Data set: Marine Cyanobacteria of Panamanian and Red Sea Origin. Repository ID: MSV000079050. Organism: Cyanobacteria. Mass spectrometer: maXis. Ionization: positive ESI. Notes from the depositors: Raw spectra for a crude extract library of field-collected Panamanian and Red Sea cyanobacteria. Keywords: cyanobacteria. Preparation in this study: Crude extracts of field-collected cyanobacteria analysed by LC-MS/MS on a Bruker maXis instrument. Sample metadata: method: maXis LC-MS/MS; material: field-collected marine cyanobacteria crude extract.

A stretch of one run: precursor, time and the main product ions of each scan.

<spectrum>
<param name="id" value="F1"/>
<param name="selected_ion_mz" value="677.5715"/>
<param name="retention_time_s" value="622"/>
<mz_values>132.0923 139.0714 159.0805 175.1396 195.1192 199.1457 200.1630 218.1412 248.1620 257.2287 269.0877 277.1962 285.1852 321.2185 329.2050 381.2907 396.3365 437.2777 444.3732 467.2968 493.2615 511.3202 522.2919 527.3115 529.3340 561.4105 576.5701 603.3743 604.3762 621.3831 661.5785 673.5253 674.3561 674.4604 675.4832 677.5671</mz_values>
<intensity_values>936 876 1238 831 1602 1360 922 906 1072 922 891 906 740 725 725 1526 786 725 815 1465 891 1088 786 1103 967 1647 861 2220 1631 1103 936 1072 831 1344 1737 10000</intensity_values>
</spectrum>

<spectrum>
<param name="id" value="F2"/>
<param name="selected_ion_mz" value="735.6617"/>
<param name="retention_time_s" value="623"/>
<mz_values>380.3135 381.2977 382.3005 472.3635 645.5048 646.5101 732.5747 733.5344 733.5797 735.6580</mz_values>
<intensity_values>382 10000 1371 273 528 407 612 586 563 1212</intensity_values>
</spectrum>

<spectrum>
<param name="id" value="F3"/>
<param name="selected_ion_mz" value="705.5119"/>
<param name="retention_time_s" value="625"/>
<mz_values>144.1031 157.0986 236.1499 324.2374 345.2110 349.2761 350.2754 351.2566 352.2816 353.2874 403.3185 414.1219 454.3549 456.3682 472.3648 473.3591 474.3780 500.3843 528.8573 556.2180 578.5101 619.4736 620.4954 679.2842 701.5506 702.3558 702.4128 702.4797 702.5536 702.9381 703.4534 703.6849 705.5096</mz_values>
<intensity_values>817 592 3503 429 695 1267 654 643 1543 725 756 634 1338 848 6836 623 6089 460 450 429 664 419 562 582 500 511 460 551 480 592 735 439 10000</intensity_values>
</spectrum>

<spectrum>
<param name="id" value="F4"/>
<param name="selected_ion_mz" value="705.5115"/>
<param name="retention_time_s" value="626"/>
<mz_values>116.0726 142.0781 218.1537 221.1236 236.0751 236.1487 283.1143 295.1200 319.1824 340.2002 343.9152 349.2225 349.2664 352.2829 381.2886 394.2591 412.3825 444.2018 454.3600 456.3702 472.3627 473.3664 474.3787 528.8422 545.2423 553.4633 614.5531 619.5042 660.4214 679.2822 701.4359 702.5551 703.4169 703.4566 705.5079</mz_values>
<intensity_values>874 889 889 667 682 7051 667 682 1155 889 874 756 2520 1126 1318 696 1126 889 1837 2222 6089 1111 10000 756 667 948 845 1022 904 992 904 859 1896 948 7437</intensity_values>
</spectrum>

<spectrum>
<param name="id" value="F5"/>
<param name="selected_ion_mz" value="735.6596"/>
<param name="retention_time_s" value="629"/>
<mz_values>174.0076 187.1517 218.1392 236.1501 273.7834 335.3132 336.3264 375.2739 379.1847 380.3163 381.2189 381.2968 382.3009 394.3365 423.3639 439.3893 472.3652 473.3604 488.4017 500.3943 501.3978 551.1525 557.4447 557.9449 558.4402 645.5049 646.5157 658.5421 697.4741 731.4922 732.4807 732.5766 733.3045 733.4646 733.5779 735.6608</mz_values>
<intensity_values>255 251 255 468 251 281 247 336 230 787 332 10000 1490 298 251 494 477 230 451 1205 421 221 387 255 336 605 341 392 221 213 238 1226 247 213 787 2473</intensity_values>
</spectrum>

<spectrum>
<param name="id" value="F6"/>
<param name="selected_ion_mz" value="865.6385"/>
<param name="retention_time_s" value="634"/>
<mz_values>101.9536 126.0583 133.0999 147.1134 260.1176 261.0968 280.2332 319.2262 337.2361 384.1448 413.3250 453.3133 498.3586 503.3675 516.3911 537.3525 537.4090 551.3920 592.2799 593.2906 633.4680 634.4664 683.5925 749.5604 750.5621 826.6425 862.5704 862.7513 863.5052 863.6110 865.6396</mz_values>
<intensity_values>932 649 537 621 819 904 734 649 946 946 607 1412 777 537 635 720 1398 1060 1257 862 2444 1356 649 1554 2598 1625 720 607 635 1172 10000</intensity_values>
</spectrum>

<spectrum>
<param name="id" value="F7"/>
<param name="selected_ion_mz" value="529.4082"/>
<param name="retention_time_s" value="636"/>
<mz_values>167.0683 188.1025 232.2048 255.0245 264.1456 301.2255 343.2087 398.2653 439.3902 473.4409 484.4547 526.3904 526.4506 527.3392 527.4973 529.4075</mz_values>
<intensity_values>1052 642 665 620 742 897 642 443 731 565 642 487 532 775 720 10000</intensity_values>
</spectrum>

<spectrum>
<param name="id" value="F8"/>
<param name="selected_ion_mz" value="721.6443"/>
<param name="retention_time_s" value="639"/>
<mz_values>48.9582 135.1161 161.1359 196.1349 236.1407 237.1125 260.1756 266.2560 277.1032 295.1196 311.2820 336.3306 352.2819 370.3513 380.3145 381.3186 409.2709 439.3843 440.3883 443.3096 468.3543 472.3752 476.3060 556.4612 602.3846 635.4786 658.4183 718.4540 721.6442</mz_values>
<intensity_values>543 782 479 571 414 378 451 378 359 543 378 424 829 534 1676 1160 829 1068 764 534 359 387 626 378 378 424 552 571 10000</intensity_values>
</spectrum>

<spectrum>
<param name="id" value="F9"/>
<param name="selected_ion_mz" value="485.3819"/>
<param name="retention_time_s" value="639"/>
<mz_values>122.0618 158.1023 162.1009 201.0536 213.1358 385.2345 386.2381 392.2285 482.4523 482.8059 483.2947 485.3813</mz_values>
<intensity_values>853 840 933 507 814 600 974 787 760 653 746 10000</intensity_values>
</spectrum>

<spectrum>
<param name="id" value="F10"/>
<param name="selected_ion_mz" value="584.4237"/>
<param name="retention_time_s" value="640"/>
<mz_values>107.0835 119.0860 120.0903 133.1010 143.0846 144.0953 145.1021 147.1155 149.1323 156.0914 157.1018 159.1168 161.1316 169.1015 171.1175 173.1339 175.1503 182.1069 183.1172 185.1321 195.1146 197.1320 199.1512 207.1166 208.1249 209.1312 210.1377 211.1497 223.1470 235.1491 237.1614 251.1822 301.2106 492.3601 493.3640 584.4259</mz_values>
<intensity_values>545 1112 635 761 814 533 1050 696 462 742 1260 967 508 505 906 1118 459 530 638 853 521 1229 591 499 739 1478 465 487 570 632 622 471 465 5454 2076 10000</intensity_values>
</spectrum>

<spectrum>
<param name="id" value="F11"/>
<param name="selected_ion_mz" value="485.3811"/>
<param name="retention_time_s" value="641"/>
<mz_values>105.0686 133.0865 186.1276 233.1333 285.0042 385.2300 447.2209 482.2852 482.3493 483.2812 483.4480 485.3798</mz_values>
<intensity_values>1032 645 634 624 430 484 656 581 860 957 634 10000</intensity_values>
</spectrum>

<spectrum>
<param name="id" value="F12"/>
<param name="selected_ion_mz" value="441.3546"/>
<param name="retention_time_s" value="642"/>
<mz_values>130.1629 135.0415 139.0776 146.0612 153.8550 188.0724 221.1538 243.2154 279.1189 287.1689 433.8014 439.3248 441.3574</mz_values>
<intensity_values>510 759 676 688 724 522 984 735 534 688 973 1008 10000</intensity_values>
</spectrum>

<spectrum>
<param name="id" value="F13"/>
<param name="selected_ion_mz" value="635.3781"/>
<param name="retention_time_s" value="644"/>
<mz_values>151.0748 171.1086 205.0849 206.0871 206.1554 211.0967 223.0962 233.0768 235.0741 251.0906 252.0907 261.1496 269.1019 279.1599 292.1529 303.2267 311.3074 320.1612 325.1264 336.1909 348.2545 459.2677 519.2906 520.2950 523.2607 551.2595 552.2708 558.6584 563.2631 575.3538 577.3028 632.4209 632.6140 633.1487 633.4373 635.3763</mz_values>
<intensity_values>677 677 2111 1033 677 2256 900 1733 667 3867 867 944 1744 1022 756 733 645 677 667 889 733 911 745 733 822 2389 1067 733 778 1611 989 911 656 8032 1122 10000</intensity_values>
</spectrum>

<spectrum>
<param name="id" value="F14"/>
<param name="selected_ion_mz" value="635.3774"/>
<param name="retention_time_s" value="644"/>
<mz_values>113.0158 132.8773 147.0797 161.0952 177.0864 202.1344 205.0845 207.1101 211.0936 223.0961 224.1057 227.0329 233.1568 251.0908 252.0914 260.1513 302.1469 335.2224 348.2638 393.0807 403.2853 404.2164 463.2296 520.3099 551.2610 552.2684 554.3893 575.2730 575.3484 576.3575 593.2692 632.4262 632.5203 633.1472 633.4338 635.3779</mz_values>
<intensity_values>539 548 1199 790 567 548 1785 595 2184 771 576 660 530 4351 1050 530 586 483 1190 493 864 651 613 715 576 697 1255 809 725 613 641 567 576 6675 586 10000</intensity_values>
</spectrum>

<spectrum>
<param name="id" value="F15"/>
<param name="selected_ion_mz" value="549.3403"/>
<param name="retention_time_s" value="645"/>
<mz_values>121.1004 128.0638 147.1191 151.0758 157.1027 161.0664 161.0957 179.0717 185.0786 197.0834 197.1271 200.1178 205.1763 206.1132 207.0710 209.1278 217.1586 225.0739 235.1532 257.1931 278.2798 292.1578 423.3506 438.2143 490.3193 491.3287 509.4071 515.2189 528.4095 533.4049 535.3788 535.4382 546.4355 546.4878 547.3353 549.3380</mz_values>
<intensity_values>771 712 481 561 601 571 601 862 2734 641 1062 601 581 511 481 712 521 952 721 792 581 541 571 701 631 501 782 451 461 461 571 471 461 601 862 10000</intensity_values>
</spectrum>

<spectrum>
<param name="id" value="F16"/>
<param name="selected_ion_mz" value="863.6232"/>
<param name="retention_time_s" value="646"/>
<mz_values>121.1010 128.0977 165.0919 167.0654 183.1463 236.1517 315.2287 370.2776 468.6639 549.3719 563.3083 585.2746 591.4721 631.4498 632.4605 633.4344 633.4695 747.5311 748.5341 749.5491 784.6793 859.5017 860.5657 861.1581 861.4824 861.5729 861.6277 861.7400 863.6241</mz_values>
<intensity_values>775 842 788 829 842 870 775 856 775 557 693 679 829 1685 734 992 1087 2174 1414 557 598 788 530 530 625 1685 557 801 10000</intensity_values>
</spectrum>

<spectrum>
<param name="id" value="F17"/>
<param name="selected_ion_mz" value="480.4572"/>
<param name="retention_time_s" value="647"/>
<mz_values>225.0705 239.0938 284.2569 461.4458 463.4084 478.4443 480.4552</mz_values>
<intensity_values>617 463 700 973 451 1400 10000</intensity_values>
</spectrum>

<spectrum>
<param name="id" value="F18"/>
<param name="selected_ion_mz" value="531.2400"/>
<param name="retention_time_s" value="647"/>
<mz_values>105.0686 109.0688 150.0476 161.0793 179.0667 180.0719 185.0816 197.0912 207.0132 207.0679 211.0849 211.1080 226.0828 228.2276 255.0265 276.1578 281.1351 283.1458 301.2191 311.2938 428.2050 443.2250 458.2477 459.2500 474.2418 475.3055 477.4277 487.2646 489.2218 503.2531 515.4030 517.2218 528.4420 529.3767 529.4794 531.2377</mz_values>
<intensity_values>566 637 657 950 819 576 3154 1001 597 516 627 576 657 607 587 576 698 526 657 647 779 1061 1376 930 1102 738 526 941 728 698 617 566 738 1820 1263 10000</intensity_values>
</spectrum>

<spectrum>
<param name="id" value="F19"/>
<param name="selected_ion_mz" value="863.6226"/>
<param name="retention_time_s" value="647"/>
<mz_values>141.0865 213.1182 275.1936 279.1160 295.2352 317.2118 355.0686 386.1851 386.2327 489.2982 499.3860 502.4056 504.4156 516.3892 631.4514 632.4562 683.4791 747.5344 748.5421 782.6571 783.6578 784.6426 860.5557 860.6024 861.5363 861.5923 863.6193</mz_values>
<intensity_values>902 872 872 902 1331 872 948 657 872 963 612 718 994 581 4097 1621 795 3059 1743 1300 1040 581 734 826 1009 657 10000</intensity_values>
</spectrum>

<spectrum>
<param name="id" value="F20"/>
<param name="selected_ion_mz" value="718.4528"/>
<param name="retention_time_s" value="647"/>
<mz_values>114.0608 116.0699 215.1510 258.1516 266.2637 277.1065 288.1590 293.1750 295.1210 334.1622 360.3156 380.3119 381.3179 387.2161 407.1408 433.2383 439.3806 447.2889 459.2266 473.2330 490.2763 563.4103 575.2610 576.2588 658.4376 659.4310 675.2654 676.2711 703.5652 715.4029 715.4502 715.5853 716.2881 716.4368 716.5302 718.4443</mz_values>
<intensity_values>1053 1411 1821 1357 1107 1089 1375 1732 1089 1768 1143 4106 1107 1697 1339 1196 1500 1322 1786 1697 1071 1304 1857 1393 1179 1071 2803 1196 1053 1232 1840 1071 1053 1768 2590 10000</intensity_values>
</spectrum>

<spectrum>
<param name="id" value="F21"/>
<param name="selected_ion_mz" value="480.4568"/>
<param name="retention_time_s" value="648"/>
<mz_values>123.0855 147.1192 157.0984 159.0965 174.1256 201.0590 225.0737 228.1471 235.1747 339.3613 418.3007 463.3859 477.2847 478.4435 480.4567</mz_values>
<intensity_values>532 914 784 532 784 373 373 401 364 588 671 588 541 1390 10000</intensity_values>
</spectrum>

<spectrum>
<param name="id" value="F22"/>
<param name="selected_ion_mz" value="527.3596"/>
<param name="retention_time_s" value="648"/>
<mz_values>133.0623 135.1177 151.0752 161.0611 179.0700 183.0646 185.0815 189.0566 197.0843 201.1013 207.0641 225.0753 263.1301 281.1401 337.2002 338.2037 355.2126 411.2769 429.2014 443.2283 458.2505 459.2556 467.3438 468.3567 485.2311 487.2472 488.2156 507.4261 524.4437 524.4810 525.2875 525.3987 525.4380 525.4821</mz_values>
<intensity_values>2712 2000 2881 2407 6235 1763 7935 3018 3052 1967 4238 10000 2203 4509 2474 2068 2068 3491 1763 2576 3186 1593 2949 1967 1526 1390 1356 2169 1763 4780 4441 1458 1694 2678</intensity_values>
</spectrum>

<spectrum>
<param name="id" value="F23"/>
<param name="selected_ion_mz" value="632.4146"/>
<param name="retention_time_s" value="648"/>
<mz_values>117.0667 147.0782 181.0880 188.0796 189.0871 205.0888 209.0801 215.0674 223.0655 223.0940 224.0679 225.0574 233.0800 251.0902 252.0983 269.0987 284.0479 285.0146 287.0049 300.0686 325.1652 355.0808 371.0995 372.1019 373.1010 373.1386 381.2283 387.3083 397.2678 463.2265 516.3381 553.3756 575.3514 630.3950 630.5246 632.4128</mz_values>
<intensity_values>1976 1687 1711 2169 1976 2698 1952 1880 1783 1880 1903 2120 4963 10000 1807 3374 1807 1880 2627 1855 2169 2554 3157 5977 5229 1855 1783 1735 1880 3181 2024 2241 3206 3398 4338 7422</intensity_values>
</spectrum>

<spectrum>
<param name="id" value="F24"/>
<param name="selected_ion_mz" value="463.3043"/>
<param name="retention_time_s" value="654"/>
<mz_values>109.1063 123.0814 133.1010 141.0573 148.1148 159.1135 161.1354 175.1391 196.1460 221.2366 223.0588 225.0422 241.1846 269.2220 270.2428 287.2020 299.0627 341.0959 351.1850 352.1759 361.3300 381.3565 382.3510 399.3626 400.3683 409.3432 410.3532 427.3603 428.3682 429.3701 445.3820 446.3708 461.3612 463.3056</mz_values>
<intensity_values>302 260 243 278 338 426 343 231 338 296 243 503 231 474 391 331 474 355 290 237 249 314 272 598 379 343 237 959 503 314 568 379 474 10000</intensity_values>
</spectrum>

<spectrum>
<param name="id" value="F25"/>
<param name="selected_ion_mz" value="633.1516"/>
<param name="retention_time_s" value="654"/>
<mz_values>149.0442 177.1648 205.0903 207.0349 223.0614 227.0384 233.0823 244.1342 251.0886 268.9957 282.0547 286.0091 290.1389 299.0696 300.0608 302.0717 308.1501 355.0716 356.0745 357.0702 359.0264 361.0289 371.1059 372.1031 373.0991 374.0999 446.1205 447.1173 460.2662 471.4733 572.3916 573.3988 630.3994 630.5270 631.4235 633.1501</mz_values>
<intensity_values>444 430 518 538 1131 602 810 454 514 499 494 518 563 454 607 518 499 692 667 1171 756 464 1304 1501 1907 637 583 687 706 593 815 1082 795 810 914 10000</intensity_values>
</spectrum>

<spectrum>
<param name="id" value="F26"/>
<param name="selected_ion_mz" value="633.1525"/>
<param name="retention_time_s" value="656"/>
<mz_values>193.0876 207.0305 211.0975 223.0624 224.0622 225.0402 225.0593 227.0381 244.1355 251.0908 266.1307 266.9980 268.9954 285.0088 286.0095 287.0078 293.1725 299.0623 300.0620 301.0642 355.0706 356.0706 357.0686 358.0643 371.1046 372.1013 373.1014 447.1141 460.2660 516.3332 572.3892 630.3983 630.4464 630.5247 631.5265 633.1503</mz_values>
<intensity_values>464 502 404 789 426 972 505 515 679 597 486 398 420 786 414 966 881 515 420 493 1115 486 1193 597 502 792 1597 448 657 395 887 407 376 887 376 10000</intensity_values>
</spectrum>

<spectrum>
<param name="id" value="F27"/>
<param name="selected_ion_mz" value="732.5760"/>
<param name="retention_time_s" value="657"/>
<mz_values>116.0689 120.0812 147.0878 184.0732 189.0500 193.1188 202.1066 236.1504 311.1410 341.2829 380.3133 381.3067 381.3339 439.3965 454.3490 472.3593 473.3856 474.3867 475.3725 482.3144 482.3828 500.3938 501.3938 542.3350 645.4980 646.5056 658.5431 659.5461 671.4519 683.5357 728.6194 729.4492 730.4518 730.5503 730.6381 732.5745</mz_values>
<intensity_values>2324 1182 1202 1703 1162 1262 1302 9341 1162 1162 10000 1302 1223 2145 2045 5771 1443 1523 1362 2345 1603 9678 2585 1443 5249 3066 2465 1262 2004 1603 2184 1243 1804 1543 1643 6372</intensity_values>
</spectrum>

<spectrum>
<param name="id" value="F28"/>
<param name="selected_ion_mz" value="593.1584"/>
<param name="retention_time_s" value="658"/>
<mz_values>147.0650 149.0433 149.1329 167.0547 175.1084 221.0856 225.0409 239.0982 240.0913 267.0000 268.0002 268.9961 281.0512 285.0092 286.0099 299.0629 301.0637 313.2711 314.2741 339.2881 355.0707 356.0710 357.0678 358.0659 371.1023 402.9761 415.0319 531.3671 577.5195 578.5244 587.3990 589.5127 590.3699 590.8812 591.2713 591.3889</mz_values>
<intensity_values>833 1836 842 903 752 1384 803 1786 983 1646 1334 812 1504 2317 1775 2096 762 3972 1093 2969 10000 6367 2207 752 772 963 1344 812 2427 762 1073 1023 842 812 772 792</intensity_values>
</spectrum>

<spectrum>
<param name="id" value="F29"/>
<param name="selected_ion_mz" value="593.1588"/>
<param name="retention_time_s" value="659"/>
<mz_values>149.0433 167.0539 221.0846 223.0597 239.0978 240.0934 265.0179 266.9999 281.0485 285.0114 286.0102 287.0125 299.0613 300.0655 311.2985 313.2748 326.9625 339.2905 344.9748 355.0697 356.0708 357.0684 358.0695 371.1036 373.0780 400.9867 402.9701 415.0399 419.9922 489.0439 531.3647 577.5291 578.5275 590.5048 591.3171 591.3825</mz_values>
<intensity_values>1113 745 1078 660 950 886 702 2120 2291 2113 766 582 2886 872 674 1929 624 1674 624 10000 3887 1921 922 823 1042 787 667 1539 702 986 610 1092 737 709 652 943</intensity_values>
</spectrum>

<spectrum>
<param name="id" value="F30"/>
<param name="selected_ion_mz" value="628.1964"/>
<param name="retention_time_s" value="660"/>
<mz_values>149.0450 167.0544 207.0333 223.0639 224.0658 225.0436 226.0437 227.0360 267.0004 268.0011 268.9900 281.0518 282.0520 285.0118 286.0099 287.0062 297.0839 299.0623 300.0658 301.0596 341.0193 342.0167 355.0704 356.0711 357.0700 359.0305 360.0302 371.1020 372.1024 373.1001 374.0970 389.1138 429.0883 445.1219 446.1209 447.1195</mz_values>
<intensity_values>760 412 1046 4207 1232 2649 508 342 1671 783 289 2664 421 2566 652 384 1161 3059 743 354 839 367 3984 1473 870 924 277 10000 3499 1761 633 293 593 2318 896 621</intensity_values>
</spectrum>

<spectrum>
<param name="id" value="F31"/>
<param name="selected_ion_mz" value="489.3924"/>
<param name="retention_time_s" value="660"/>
<mz_values>158.0958 260.0276 302.1960 468.4452 471.3850 486.4236 487.3217 487.3621 487.4201 489.3910</mz_values>
<intensity_values>498 602 654 654 561 519 737 851 405 10000</intensity_values>
</spectrum>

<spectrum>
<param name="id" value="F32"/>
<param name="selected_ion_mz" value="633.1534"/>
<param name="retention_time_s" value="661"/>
<mz_values>223.0636 224.0651 226.0459 268.9961 281.0515 283.0474 285.0108 286.0110 287.0079 299.0659 300.0634 301.0605 355.0704 356.0720 357.0692 371.1019 372.1036 373.0998 374.1033 422.2466 447.1177 459.2190 473.2306 486.2046 499.2153 503.2441 513.2289 515.2458 531.2406 549.2861 559.2710 560.2729 587.2668 591.2988 619.2920 633.1514</mz_values>
<intensity_values>419 157 127 130 138 250 256 235 204 162 148 222 261 244 274 367 301 715 255 138 303 198 342 170 146 241 163 164 165 314 2871 528 728 126 764 10000</intensity_values>
</spectrum>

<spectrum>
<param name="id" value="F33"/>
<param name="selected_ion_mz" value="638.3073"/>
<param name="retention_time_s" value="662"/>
<mz_values>407.2247 421.2309 422.2469 459.2171 460.2251 473.2325 474.2337 476.2253 485.2330 486.2091 487.2144 487.2473 499.2117 503.2430 504.2494 514.2332 515.2415 519.2346 531.2404 549.2846 550.2968 559.2709 560.2737 561.2733 562.2794 578.2854 587.2637 588.2684 591.2929 605.2720 619.2907 620.2950 621.2928 635.1490 636.1495 638.3041</mz_values>
<intensity_values>309 305 438 888 290 1006 332 317 515 397 258 304 619 814 312 272 438 327 816 686 297 10000 2552 654 382 500 1912 956 307 332 2884 1168 363 7823 5036 6865</intensity_values>
</spectrum>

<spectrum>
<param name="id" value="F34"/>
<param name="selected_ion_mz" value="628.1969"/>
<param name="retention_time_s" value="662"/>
<mz_values>147.0662 149.0444 167.0556 207.0323 223.0636 224.0629 225.0421 226.0446 227.0399 266.9988 268.0002 281.0519 282.0511 285.0089 286.0098 287.0096 297.0831 298.0828 299.0623 300.0612 301.0601 341.0193 342.0144 355.0701 356.0690 357.0670 359.0259 371.1021 372.1021 373.0999 374.1003 429.0890 430.0898 445.1196 446.1225 447.1199</mz_values>
<intensity_values>241 687 285 734 3840 898 1396 310 276 1808 230 1674 433 1865 578 515 814 334 1843 812 419 492 251 3357 1378 564 451 10000 3540 1873 441 654 446 2032 691 368</intensity_values>
</spectrum>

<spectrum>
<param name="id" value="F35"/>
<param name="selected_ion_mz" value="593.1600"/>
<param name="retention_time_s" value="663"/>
<mz_values>147.0663 149.0459 167.0558 221.0854 222.0838 223.0778 239.0945 240.0950 266.9995 268.0016 268.9811 281.0528 283.0431 285.0108 286.0108 287.0066 299.0622 300.0622 301.0600 344.9778 355.0712 356.0714 357.0696 358.0690 371.1008 372.1004 373.0810 374.0797 400.9820 402.9821 415.0369 416.0352 418.9972 489.0558 578.1235 591.3267</mz_values>
<intensity_values>366 739 313 1058 268 217 1307 255 1060 260 337 1071 268 1713 379 241 2544 531 335 316 10000 2947 2095 393 380 309 453 232 355 265 557 256 268 357 226 279</intensity_values>
</spectrum>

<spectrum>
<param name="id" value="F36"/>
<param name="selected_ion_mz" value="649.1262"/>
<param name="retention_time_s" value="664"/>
<mz_values>73.9671 94.9879 137.0939 187.0742 198.9804 205.0789 207.1379 218.1664 223.0965 234.1450 239.1013 252.1571 265.1172 266.9934 280.1588 290.1447 310.1620 335.2848 355.0681 356.0674 362.1577 362.2738 364.1727 408.2015 420.0189 529.3463 605.3904 627.4826 631.4944 632.5046 645.4224 646.4299 647.4326 647.5215 647.5652 649.1224</mz_values>
<intensity_values>805 876 621 692 1158 989 664 833 2288 1595 1285 1074 777 678 607 932 621 777 1384 961 763 1144 1299 819 819 805 734 1469 579 847 904 5679 3306 706 819 10000</intensity_values>
</spectrum>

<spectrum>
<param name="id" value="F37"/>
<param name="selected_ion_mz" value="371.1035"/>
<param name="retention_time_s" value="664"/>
<mz_values>147.0650 149.0437 151.0267 167.0544 225.0434 250.9679 251.9654 265.0182 266.0202 266.9994 267.9986 268.9790 269.9798 270.9760 278.9733 281.0522 282.0521 283.0326 284.0359 285.0103 286.0110 287.0070 288.0080 299.0611 300.0605 301.0612 303.0220 340.0377 355.0717 356.0709 357.0694 358.0737 368.4268 371.1028</mz_values>
<intensity_values>391 792 590 384 384 1220 286 433 294 4651 1128 2081 349 311 386 1255 299 996 331 6206 1855 794 214 1967 675 257 468 204 10000 4060 2289 426 441 772</intensity_values>
</spectrum>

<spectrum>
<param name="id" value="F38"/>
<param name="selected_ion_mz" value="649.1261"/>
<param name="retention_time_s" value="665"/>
<mz_values>121.1013 129.0700 139.0412 159.0827 177.0920 216.0915 218.1620 223.0987 224.1014 234.1494 235.1534 241.1046 262.1438 280.1544 281.1600 306.7910 355.0686 362.1617 362.2704 417.2249 474.2906 475.2861 521.3915 529.3430 534.3137 535.2991 573.2955 586.4036 587.4144 589.3879 645.4062 645.4933 646.4283 646.8610 647.4330 649.1223</mz_values>
<intensity_values>812 798 991 715 825 991 963 963 963 1306 633 715 1362 977 867 867 1348 646 1086 798 1073 770 894 633 1059 1169 867 1940 1403 743 1210 784 10000 825 6768 9175</intensity_values>
</spectrum>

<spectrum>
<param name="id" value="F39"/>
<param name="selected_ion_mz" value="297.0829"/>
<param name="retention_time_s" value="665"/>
<mz_values>95.0829 109.1022 111.1192 119.0909 135.1178 137.1034 139.1124 141.0901 147.0108 147.1159 149.1318 150.1237 151.1129 155.1429 157.1206 163.1458 165.1596 179.1454 180.1461 181.1553 189.1667 193.1615 199.1746 213.0168 225.0413 231.2139 245.2282 246.2300 263.2371 264.2427 265.0170 265.2471 281.0506 283.0317 295.1503 295.2649</mz_values>
<intensity_values>2183 2230 2062 1439 1511 1415 2062 1175 1367 1775 1439 1678 1631 2399 1223 2206 1895 1870 1247 3069 1390 2039 1295 1367 1583 2949 10000 1895 6812 4102 1606 2134 2566 1655 2183 2854</intensity_values>
</spectrum>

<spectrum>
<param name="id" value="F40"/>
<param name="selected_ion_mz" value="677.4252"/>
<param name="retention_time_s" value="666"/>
<mz_values>173.0588 179.1451 191.1409 233.0788 251.0910 261.0795 279.0869 303.1520 319.1990 352.2809 393.1505 397.1157 444.3712 465.3103 501.4232 505.2764 506.2881 507.2914 510.2277 535.2532 559.2764 561.3381 562.3326 565.1795 565.2905 566.3071 602.5649 617.4047 618.4020 638.3120 650.4490 659.5119 674.4607 675.3964 675.4725 677.4230</mz_values>
<intensity_values>371 441 371 1045 898 480 379 379 658 418 1571 503 472 403 441 3096 643 666 395 371 550 1122 550 658 805 518 441 1626 1107 371 449 449 906 387 1517 10000</intensity_values>
</spectrum>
